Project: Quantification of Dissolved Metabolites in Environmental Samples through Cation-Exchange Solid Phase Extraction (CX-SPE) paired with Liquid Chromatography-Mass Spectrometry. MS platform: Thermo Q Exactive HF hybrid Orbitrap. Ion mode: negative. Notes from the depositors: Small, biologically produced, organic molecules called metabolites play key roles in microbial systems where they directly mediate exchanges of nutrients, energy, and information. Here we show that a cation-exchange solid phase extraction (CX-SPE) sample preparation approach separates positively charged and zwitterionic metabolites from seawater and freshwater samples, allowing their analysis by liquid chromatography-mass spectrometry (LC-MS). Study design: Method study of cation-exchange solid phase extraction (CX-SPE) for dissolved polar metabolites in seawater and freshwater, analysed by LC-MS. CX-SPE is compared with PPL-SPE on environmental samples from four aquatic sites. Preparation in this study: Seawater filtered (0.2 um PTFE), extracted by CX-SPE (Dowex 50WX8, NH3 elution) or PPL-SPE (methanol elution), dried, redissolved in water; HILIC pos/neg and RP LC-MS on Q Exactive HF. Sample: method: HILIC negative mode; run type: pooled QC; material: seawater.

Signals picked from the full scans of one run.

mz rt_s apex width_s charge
137.035 260 1.2e5 26 -
110.043 260 7.7e4 20 -
239.093 260 3.6e4 11 -
123.067 261 1.9e5 17 -
69.008 261 1.4e5 9 -
243.100 261 9.9e4 9 -
79.029 261 9.7e4 20 -
127.050 261 8.5e4 15 -
179.057 261 6.0e4 21 -
215.093 261 5.6e4 19 -
252.101 261 4.8e4 29 -
159.031 261 4.7e4 22 -
121.059 261 4.2e4 65 -
172.070 261 4.2e4 30 -
134.054 261 4.1e4 23 -
101.035 261 3.8e4 61 -
93.019 261 3.7e4 18 -
61.011 263 4.2e4 11 -
123.901 264 1.1e5 61 -
205.073 264 5.7e4 26 -
155.943 264 4.3e4 10 -
241.085 264 4.2e4 17 -
192.089 264 4.0e4 26 -
254.104 264 3.7e4 114 -
61.027 265 7.6e4 27 -
99.055 265 4.8e4 66 -
148.113 265 4.4e4 82 -
170.082 265 4.1e4 52 -
73.028 266 2.8e5 48 -
94.962 266 4.8e4 17 -
139.998 267 5.5e4 12 -
61.996 268 3.0e5 26 -
115.003 268 6.0e4 7 -
221.155 268 5.3e4 49 -
130.050 270 1.2e5 44 -
127.076 271 4.0e4 36 -
155.946 271 5.5e4 95 -
172.070 271 3.6e4 10 -
72.992 272 1.1e5 54 -
61.001 273 3.0e5 6 -
66.009 273 2.7e5 6 -
122.035 273 2.6e5 17 -
162.078 273 2.5e5 5 -
123.067 273 1.8e5 5 -
99.019 273 1.6e5 28 -
165.078 273 1.0e5 43 -
133.059 273 7.6e4 10 -
176.082 273 7.0e4 5 -
147.031 273 6.6e4 17 -
255.100 273 5.8e4 11 -
136.862 273 5.1e4 12 -
205.007 273 5.0e4 14 -
176.094 273 4.8e4 11 -
122.054 273 4.6e4 16 -
193.073 273 4.2e4 46 -
178.073 273 3.7e4 7 -
208.043 273 3.7e4 63 -
154.061 273 3.7e4 8 -
257.116 273 3.6e4 8 -
108.019 274 1.2e5 10 -
104.024 274 8.5e4 6 -
84.019 274 7.2e4 26 -
74.024 275 1.2e5 24 -
174.954 275 8.5e4 111 -
150.030 275 4.9e4 60 -
226.181 275 4.0e4 22 -
156.944 275 3.7e4 21 -
208.935 276 2.5e5 112 -
167.053 276 1.3e5 12 -
168.992 276 8.5e4 44 -
194.940 276 6.6e4 123 -
61.018 276 6.6e4 9 -
228.932 276 3.9e4 39 -
187.073 278 6.1e4 19 -
117.045 278 5.4e4 11 -
117.020 278 4.5e4 7 -
61.010 278 4.3e4 27 -
89.013 280 1.7e5 7 -
212.133 280 5.1e4 34 -
251.105 280 4.5e4 12 -
182.047 280 3.8e4 14 -
61.996 281 2.4e5 6 -
261.097 282 7.9e4 30 -
229.001 282 6.2e4 24 -
212.876 282 5.0e4 86 -
241.218 282 4.2e4 140 -
474.287 282 3.6e4 25 -
239.093 282 3.6e4 21 -
185.154 285 3.7e4 24 -
145.983 286 3.8e4 27 -
69.008 287 1.1e5 8 -
76.987 287 7.3e4 8 -
61.036 287 5.9e4 29 -
155.035 287 4.9e4 20 -
147.056 287 3.7e4 12 -
241.084 287 3.6e4 11 -
135.031 288 1.2e5 21 -
61.017 288 7.2e4 7 -
140.986 288 3.9e4 40 -
134.072 288 1.6e5 10 -
122.024 288 9.7e4 36 -
146.046 288 4.4e4 15 -
229.993 288 4.0e4 21 -
76.003 288 3.9e4 9 -
172.070 288 3.6e4 10 -
379.139 289 3.9e4 7 -
61.002 290 1.7e5 12 -
139.032 290 1.6e5 22 -
133.065 290 6.2e4 98 -
169.053 290 6.1e4 26 -
61.027 290 5.5e4 31 -
61.004 291 5.6e4 19 -
248.080 293 4.7e4 8 -
313.932 295 1.6e5 8 -
117.055 295 6.1e4 30 -
78.973 295 4.9e4 50 -
166.017 298 2.5e5 22 -
61.017 298 1.7e5 7 -
251.032 298 1.6e5 40 -
109.051 298 6.3e4 7 -
222.063 298 4.3e4 7 -
190.002 299 1.3e5 17 -
66.009 300 2.2e5 9 -
62.991 300 1.1e5 6 -
238.128 300 7.1e4 74 -
102.027 301 5.4e4 12 -
188.094 302 6.2e4 5 -
164.065 302 5.0e4 9 -
93.017 303 5.0e4 9 -
176.083 303 3.9e4 7 -
69.008 304 1.3e5 7 -
61.998 304 9.5e4 13 -
265.158 304 5.2e4 10 -
185.046 305 4.8e4 7 -
155.035 305 4.7e4 8 -
96.984 306 2.6e5 15 -
188.904 307 9.8e4 12 -
339.928 307 6.4e4 8 -
134.894 309 9.0e4 9 -
215.997 309 6.8e4 20 -
281.249 309 6.7e4 16 -
212.131 309 5.2e4 17 -
186.905 310 1.8e5 19 -
197.043 310 1.8e5 13 -
167.053 310 1.6e5 65 -
337.332 310 1.1e5 16 -
227.510 310 8.1e4 27 -
381.204 311 1.4e5 423 -
148.970 311 6.9e4 15 -
111.056 312 3.2e5 5 -
150.067 312 3.1e5 4 -
108.056 312 3.1e5 6 -
107.024 312 3.0e5 4 -
95.024 312 2.9e5 5 -
65.997 312 2.9e5 8 -
138.067 312 2.8e5 5 -
149.046 312 2.8e5 4 -
172.062 312 2.7e5 6 -
116.025 312 2.7e5 7 -
162.078 312 2.4e5 7 -
96.056 312 2.3e5 7 -
177.078 312 2.1e5 4 -
67.029 312 2.1e5 7 -
97.040 312 1.9e5 7 -
198.078 312 1.9e5 8 -
160.062 312 1.8e5 8 -
184.062 312 1.8e5 5 -
202.073 312 1.8e5 7 -
162.067 312 1.7e5 12 -
190.073 312 1.7e5 7 -
161.083 312 1.7e5 5 -
188.058 312 1.5e5 6 -
111.019 312 1.5e5 8 -
134.072 312 1.5e5 6 -
174.078 312 1.5e5 7 -
123.067 312 1.4e5 6 -
173.083 312 1.3e5 14 -
196.064 312 1.2e5 7 -
161.046 312 1.2e5 6 -
185.083 312 1.1e5 17 -
173.046 312 9.1e4 15 -
61.969 312 6.8e4 5 -
339.201 313 1.4e5 62 -
473.284 313 1.2e5 12 -
316.740 313 1.1e5 17 -
122.024 314 6.5e4 6 -
241.218 314 6.0e4 12 -
311.170 315 2.7e5 253 -
216.089 315 8.6e4 5 -
123.901 315 8.0e4 6 -
115.920 315 6.7e4 6 -
221.875 316 1.3e5 13 -
62.023 316 1.4e5 8 -
101.980 318 1.2e5 20 -
61.998 321 2.2e5 11 -
90.009 322 2.3e5 4 -
249.971 322 1.7e5 381 -
227.202 323 2.2e5 415 -
172.062 323 1.8e5 5 -
479.104 323 1.7e5 13 -
